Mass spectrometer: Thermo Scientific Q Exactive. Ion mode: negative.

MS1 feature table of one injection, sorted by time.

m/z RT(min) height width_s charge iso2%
271.119 10.00 2.1e5 6 - -
200.020 10.00 2.1e5 5 - -
187.025 10.01 1.5e6 6 1 -
171.066 10.01 1.1e6 6 - -
265.083 10.01 7.7e5 6 1 -
213.077 10.01 5.1e5 6 1 -
199.061 10.01 4.2e5 6 - -
231.051 10.01 4.1e5 10 - -
245.067 10.01 3.8e5 6 - -
309.040 10.01 3.0e5 5 - -
219.051 10.01 2.8e5 6 - -
221.067 10.01 2.7e5 5 - -
125.025 10.01 2.7e5 6 - -
317.125 10.01 1.8e5 5 - -
193.051 10.01 1.8e5 5 - -
196.062 10.01 1.0e6 8 1 -
165.040 10.01 9.4e5 12 - -
199.969 10.01 4.7e5 8 - -
245.103 10.01 4.5e5 6 1 -
261.098 10.01 2.1e5 7 - -
181.014 10.01 1.9e5 6 - -
155.071 10.01 1.8e5 8 - -
144.976 10.01 1.7e5 14 - -
188.101 10.01 1.7e5 6 - -
304.061 10.02 4.8e5 7 - -
241.012 10.02 2.9e5 5 - -
279.095 10.02 2.6e5 5 - -
518.102 10.02 2.5e5 5 - -
228.088 10.02 2.4e5 7 - -
196.025 10.02 2.2e5 7 - -
350.110 10.02 2.2e5 8 - -
233.067 10.02 1.9e5 16 - -
142.996 10.02 4.2e5 60 - -
72.993 10.02 3.4e5 28 - -
135.030 10.03 9.8e5 12 1 -
224.024 10.03 7.7e5 6 1 -
273.098 10.03 1.0e6 7 1 -
152.986 10.03 5.3e5 5 - -
254.982 10.03 3.3e5 5 - -
217.036 10.04 6.5e5 9 - -
362.103 10.04 6.1e5 6 - -
130.135 10.05 2.9e5 10 - -
178.072 10.06 2.2e5 10 - -
115.077 10.08 6.7e5 74 1 -
220.029 10.08 2.7e5 7 - -
205.072 10.08 3.5e5 11 1 -
182.010 10.09 2.5e5 12 - -
184.025 10.09 1.3e6 10 1 -
96.046 10.09 9.8e5 10 1 -
106.041 10.09 6.9e5 2 - -
140.035 10.10 1.3e6 10 - -
141.070 10.10 1.8e5 10 - -
166.996 10.11 4.4e5 9 - -
102.028 10.11 2.5e5 11 - -
94.030 10.11 2.3e5 14 - -
113.061 10.12 3.5e5 13 - -
146.018 10.12 1.6e6 11 1 -
229.992 10.13 5.8e5 8 1 -
130.136 10.13 2.4e5 11 - -
187.061 10.13 8.4e5 21 - -
150.040 10.14 4.3e5 28 - -
207.051 10.15 1.7e5 6 - -
175.061 10.15 1.0e6 9 - -
71.014 10.17 6.0e5 7 - -
175.025 10.17 2.1e5 21 - -
145.071 10.19 3.0e5 7 - -
253.087 10.20 5.5e5 11 1 -
144.960 10.20 2.8e5 10 - -
271.004 10.21 1.1e6 6 - -
206.011 10.21 6.1e5 7 - -
125.007 10.21 4.0e5 6 - -
164.000 10.21 2.6e5 7 - -
207.990 10.21 2.0e5 7 - -
249.022 10.22 1.0e6 5 1 10
79.957 10.22 5.0e5 7 - -
180.145 10.22 2.7e5 4 - -
125.004 10.23 1.9e5 7 - -
181.966 10.25 2.0e5 9 - -
123.955 10.25 2.0e5 3 - -
106.041 10.26 3.4e5 2 - -
208.985 10.27 1.1e6 9 - -
327.064 10.27 3.0e5 8 1 -
119.050 10.28 1.7e5 20 - -
130.040 10.29 2.0e5 4 - -
163.040 10.30 2.8e5 22 - -
140.963 10.30 1.8e5 3 - -
262.070 10.33 8.7e5 26 - -
179.992 10.33 2.7e5 2 - -
238.025 10.33 1.9e5 23 - -
202.049 10.33 4.9e5 25 - -
302.046 10.33 3.0e5 18 - -
265.044 10.33 2.4e5 18 - -
116.032 10.36 3.0e5 2 - -
116.111 10.36 3.4e5 2 - -
116.007 10.36 3.2e5 9 - -
235.954 10.37 2.4e5 34 - -
116.113 10.38 3.3e5 2 - -
180.145 10.38 2.7e5 2 - -
116.032 10.39 3.9e5 2 - -
179.990 10.39 2.7e5 2 - -
140.964 10.39 1.7e5 3 - -
116.111 10.41 4.3e5 2 - -
179.988 10.41 2.2e5 2 - -
180.143 10.41 2.4e5 2 1 -
173.009 10.42 5.1e5 9 1 -
179.991 10.43 2.4e5 2 - -
116.031 10.44 4.1e5 2 - -
85.030 10.44 3.4e5 35 - -
179.988 10.44 1.9e5 2 - -
116.111 10.44 5.3e5 2 - -
129.019 10.44 4.8e5 24 - -
180.143 10.44 2.2e5 2 - -
141.070 10.44 1.7e5 2 - -
179.038 10.46 8.6e5 33 - -
116.024 10.46 1.9e5 2 - -
116.023 10.49 2.1e5 2 - -
140.963 10.49 1.8e5 6 - -
114.936 10.49 5.9e5 35 - -
116.025 10.50 2.0e5 3 - -
116.032 10.50 6.8e5 4 1 -
116.119 10.52 2.3e5 2 - -
99.045 10.52 8.9e5 11 - -
101.061 10.52 5.9e5 44 - -
290.089 10.52 1.8e5 9 - -
106.041 10.53 6.1e5 2 - -
162.049 10.53 1.1e6 10 1 -
141.070 10.53 1.8e5 12 - -
119.017 10.54 1.2e6 33 - -
259.130 10.54 2.6e5 21 1 -
116.023 10.56 3.0e5 3 - -
116.030 10.58 4.4e5 2 - -
116.119 10.58 2.7e5 2 - -
119.017 10.58 1.2e6 5 - -
114.936 10.58 5.6e5 4 - -
189.041 10.58 4.3e5 10 - -
172.958 10.58 2.8e5 52 - -
219.176 10.59 1.9e5 82 1 -
176.984 10.59 1.9e5 56 - -
116.025 10.60 2.8e5 2 - -
111.009 10.60 3.7e5 10 - -
116.120 10.60 3.1e5 2 - -
116.033 10.61 5.0e5 3 - -
114.936 10.62 5.6e5 2 - -
116.023 10.62 3.2e5 2 - -
357.110 10.62 1.9e5 20 - -
116.112 10.63 9.9e5 4 - -
119.947 10.63 1.8e5 43 - -
116.025 10.64 3.1e5 4 - -
116.120 10.65 3.3e5 3 - -
181.010 10.65 3.9e5 33 - -
116.112 10.66 1.0e6 3 - -
124.984 10.67 2.1e5 35 - -
116.023 10.67 3.6e5 3 - -
156.064 10.69 3.3e5 24 - -
116.111 10.69 1.1e6 7 1 -
119.017 10.70 1.2e6 4 - -
106.041 10.70 3.8e5 1 - -
76.970 10.70 2.5e5 68 - -
116.023 10.70 3.9e5 6 - -
140.963 10.71 1.8e5 10 - -
198.075 10.71 1.1e6 30 - -
116.113 10.71 7.4e5 2 - -
292.034 10.74 2.4e5 28 - -
212.060 10.75 2.7e5 26 - -
201.077 10.75 2.1e5 11 - -
119.017 10.76 1.1e6 23 - -
96.977 10.76 1.8e5 68 - -
118.076 10.78 3.7e5 27 - -
87.045 10.79 1.2e6 11 1 -
116.120 10.79 3.6e5 5 - -
132.038 10.80 7.7e5 10 1 -
113.025 10.81 3.0e5 16 - -
126.905 10.82 5.8e5 60 - -
273.053 10.82 3.0e5 8 - -
116.112 10.83 1.0e6 4 - -
116.023 10.83 3.2e5 1 - -
173.009 10.84 9.0e5 10 1 -
116.113 10.84 7.3e5 4 - -
202.072 10.84 2.0e5 7 - -
116.025 10.85 2.9e5 2 - -
141.071 10.85 1.7e5 6 - -
116.032 10.87 9.0e5 5 - -
116.119 10.87 2.5e5 9 - -
140.963 10.87 1.7e5 5 - -
184.996 10.88 2.2e5 5 - -
116.972 10.88 2.2e5 2 - -
117.038 10.89 1.7e5 3 - -
116.112 10.90 9.3e5 6 - -
126.905 10.90 5.1e5 10 - -
103.040 10.90 1.8e5 4 - -
185.156 10.91 2.7e5 3 - -
189.077 10.91 2.7e5 10 - -
141.070 10.91 1.8e5 3 - -
101.061 10.91 4.4e5 10 - -
106.041 10.91 3.2e5 4 - -
253.087 10.91 2.1e5 9 - -
116.023 10.92 2.6e5 4 - -
116.113 10.92 6.1e5 3 - -
90.019 10.92 3.9e5 7 - -
117.038 10.93 2.3e5 2 - -
